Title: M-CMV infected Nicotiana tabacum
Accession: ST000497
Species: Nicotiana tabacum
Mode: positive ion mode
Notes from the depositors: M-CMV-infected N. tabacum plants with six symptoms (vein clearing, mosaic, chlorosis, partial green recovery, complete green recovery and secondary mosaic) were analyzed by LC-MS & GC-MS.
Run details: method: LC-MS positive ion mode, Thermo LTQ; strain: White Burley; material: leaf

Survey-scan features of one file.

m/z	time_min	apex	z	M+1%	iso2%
493.2	1.81	1.5e4	1	47	-
190.1	1.82	3.0e4	-	-	-
223.1	1.82	1.8e4	-	-	-
335.4	1.83	1.7e4	-	-	-
201.0	1.85	3.3e4	-	-	-
464.3	1.85	3.1e4	-	-	-
645.6	1.85	2.6e4	1	42	14
821.7	1.85	2.5e4	1	48	23
386.1	1.85	2.1e4	-	-	-
369.2	1.85	2.0e4	-	-	-
411.2	1.85	1.7e4	-	-	-
435.2	1.85	1.5e4	-	-	-
185.1	1.86	8.2e4	-	-	-
237.1	1.86	4.6e4	-	-	-
282.2	1.86	2.8e4	-	-	-
219.2	1.86	1.5e4	-	-	-
745.5	1.87	2.1e4	1	39	-
789.7	1.88	5.8e4	1	66	-
637.3	1.88	5.4e4	1	43	-
303.3	1.88	5.1e4	-	-	-
322.4	1.88	4.8e4	1	34	-
365.1	1.88	4.7e4	-	-	-
382.3	1.88	2.2e4	-	-	-
284.2	1.88	2.1e4	-	-	-
440.5	1.88	2.1e4	-	-	-
481.4	1.88	1.9e4	1	27	-
308.2	1.88	1.9e4	-	-	-
404.3	1.88	1.8e4	-	-	-
452.1	1.89	7.1e4	1	22	28
302.2	1.89	6.4e4	-	-	-
370.3	1.89	4.8e4	-	-	-
296.0	1.89	4.1e4	-	-	-
521.3	1.89	2.9e4	1	34	-
305.1	1.89	2.4e4	-	-	-
453.0	1.89	2.0e4	-	-	-
520.3	1.89	1.8e4	-	-	-
301.3	1.89	1.7e4	-	-	-
257.1	1.89	1.7e4	-	-	-
449.8	1.89	1.7e4	-	-	-
258.1	1.89	1.6e4	-	-	-
343.2	1.90	6.6e4	-	-	-
247.0	1.90	6.2e4	1	21	-
485.5	1.90	5.2e4	1	27	-
451.0	1.90	4.5e4	-	-	-
244.1	1.90	4.5e4	-	-	-
246.0	1.90	4.0e4	-	-	-
342.2	1.90	3.7e4	-	-	-
400.3	1.90	2.6e4	1	38	-
447.3	1.90	1.4e4	1	37	-
251.2	1.90	4.9e4	1	27	-
244.9	1.90	3.3e4	-	-	-
367.3	1.90	1.8e4	-	-	-
216.2	1.90	1.8e4	-	-	-
245.3	1.90	1.7e4	-	-	-
251.3	1.91	5.6e4	1	23	-
339.1	1.91	5.1e4	1	25	-
337.1	1.91	4.2e4	-	-	-
338.1	1.91	3.6e4	-	-	-
170.2	1.91	3.4e4	-	-	-
336.2	1.91	3.3e4	-	-	-
637.4	1.92	6.3e4	-	-	-
435.2	1.92	3.4e4	1	25	-
443.3	1.92	1.9e4	-	-	-
238.3	1.92	1.6e4	-	-	-
353.2	1.92	1.5e4	-	-	-
188.1	1.92	8.1e4	-	-	-
444.0	1.92	6.1e4	1	29	-
238.9	1.92	4.7e4	-	-	-
297.1	1.92	2.2e4	-	-	-
714.1	1.92	2.1e4	1	37	-
418.2	1.92	1.9e4	-	-	-
330.3	1.93	3.9e4	-	-	-
226.1	1.93	2.5e4	-	-	-
392.2	1.93	2.1e4	-	-	-
264.8	1.93	1.8e4	-	-	-
250.1	1.93	1.5e4	-	-	-
432.2	1.93	1.4e4	-	-	-
235.2	1.94	7.6e4	-	-	-
225.2	1.94	5.5e4	-	-	-
270.1	1.94	3.8e4	1	25	-
615.4	1.94	1.8e4	-	-	-
227.1	1.94	1.5e4	-	-	-
100.0	1.94	6.4e4	-	-	-
284.1	1.94	3.0e4	-	-	-
298.2	1.94	2.4e4	-	-	-
492.2	1.94	1.6e4	1	33	-
645.7	1.94	1.6e4	-	-	-
192.0	1.94	1.6e4	-	-	-
289.2	1.94	1.5e4	-	-	-
322.7	1.95	1.7e4	-	-	-
465.5	1.95	1.5e4	-	-	-
449.4	1.96	4.2e4	1	24	-
323.9	1.96	3.0e4	-	-	-
246.1	1.96	1.4e4	-	-	-
659.6	1.97	4.2e4	1	51	15
219.1	1.97	3.7e4	-	-	-
361.3	1.97	4.0e4	1	39	-
374.3	1.97	2.6e4	-	-	-
237.1	1.97	1.5e4	-	-	-
105.0	1.98	4.7e4	-	-	-
206.1	1.98	3.9e4	-	-	-
153.1	1.98	3.8e4	-	-	-
154.0	1.98	2.5e4	-	-	-
408.2	1.98	2.2e4	-	-	-
261.2	1.98	1.7e4	-	-	-
260.2	1.99	5.5e4	-	-	-
242.3	1.99	4.9e4	-	-	-
512.2	1.99	1.5e4	1	43	-
339.2	2.00	5.6e4	-	-	-
447.7	2.00	2.6e4	-	-	-
385.0	2.00	1.9e4	-	-	-
448.1	2.01	2.1e4	-	-	-
355.2	2.01	1.6e4	-	-	-
182.1	2.01	4.7e4	-	-	-
386.1	2.01	3.8e4	1	30	-
316.1	2.01	3.5e4	-	-	-
328.2	2.01	1.9e4	-	-	-
465.5	2.01	1.8e4	-	-	-
637.5	2.01	1.5e4	1	35	-
353.2	2.02	4.4e4	1	20	-
246.1	2.02	2.4e4	-	-	-
441.0	2.02	1.9e4	-	-	-
473.1	2.03	7.9e4	1	20	-
347.3	2.03	5.0e4	-	-	-
309.3	2.03	2.6e4	-	-	-
212.0	2.04	7.1e4	-	-	-
449.3	2.05	7.1e4	1	19	6
178.1	2.05	6.8e4	-	-	-
413.9	2.05	2.4e4	-	-	-
320.2	2.06	5.1e4	1	20	15
268.3	2.06	2.5e4	-	-	-
306.2	2.06	2.0e4	-	-	-
325.2	2.06	1.9e4	-	-	-
335.2	2.07	4.1e4	-	-	-
319.3	2.07	2.9e4	-	-	-
175.0	2.07	2.5e4	-	-	-
340.4	2.07	1.5e4	-	-	-
390.5	2.07	1.4e4	-	-	-
140.1	2.07	2.2e4	-	-	-
158.1	2.07	2.1e4	-	-	-
474.4	2.07	2.0e4	-	-	-
346.3	2.07	1.6e4	-	-	-
92.0	2.08	2.3e4	-	-	-
346.1	2.08	2.2e4	-	-	-
440.7	2.08	1.8e4	-	-	-
218.2	2.09	5.8e4	-	-	-
341.1	2.09	2.4e4	-	-	-
193.2	2.09	2.3e4	-	-	-
310.2	2.09	2.2e4	-	-	-
409.4	2.09	1.6e4	-	-	-
242.2	2.09	8.0e4	1	20	-
307.1	2.09	1.8e4	-	-	-
439.0	2.09	1.6e4	-	-	-
483.4	2.09	1.5e4	-	-	-
438.2	2.09	1.4e4	-	-	-
234.1	2.10	6.8e4	-	-	-
355.2	2.10	3.7e4	1	29	-
238.1	2.10	3.4e4	-	-	-
484.9	2.10	2.0e4	-	-	-
293.2	2.11	1.8e4	-	-	-
529.0	2.11	1.7e4	1	38	-
482.8	2.11	1.4e4	-	-	-
385.2	2.11	3.8e4	-	-	-
203.1	2.12	4.3e4	-	-	-
384.4	2.12	2.2e4	-	-	-
208.1	2.12	1.9e4	-	-	-
282.2	2.12	1.6e4	-	-	-
296.0	2.13	4.9e4	-	-	-
621.4	2.13	1.5e4	-	-	-
201.0	2.13	2.8e4	-	-	-
359.0	2.14	7.2e4	1	20	-
235.1	2.14	3.8e4	-	-	-
337.2	2.14	1.7e4	-	-	-
367.3	2.14	1.5e4	-	-	-
364.3	2.15	4.4e4	1	27	-
212.1	2.15	3.9e4	-	-	-
342.1	2.15	3.7e4	1	23	-
257.2	2.15	1.9e4	-	-	-
358.3	2.15	1.7e4	-	-	-
373.1	2.15	1.7e4	-	-	-
229.0	2.16	7.9e4	-	-	-
370.2	2.16	4.8e4	1	32	21
355.0	2.16	3.8e4	-	-	-
228.4	2.16	3.2e4	-	-	-
230.1	2.16	3.0e4	-	-	-
295.1	2.16	2.7e4	-	-	-
301.3	2.16	2.0e4	-	-	-
284.1	2.16	1.9e4	-	-	-
247.1	2.16	1.6e4	-	-	-
377.2	2.16	1.5e4	-	-	-
155.1	2.16	1.5e4	-	-	-
475.2	2.16	7.2e4	1	22	7
236.0	2.16	2.2e4	-	-	-
297.1	2.16	1.6e4	-	-	-
118.0	2.17	3.9e4	-	-	-
386.1	2.17	2.0e4	-	-	-
173.1	2.18	3.0e4	-	-	-
387.2	2.18	2.4e4	-	-	-
387.6	2.19	2.3e4	-	-	-
84.0	2.19	7.3e4	-	-	-
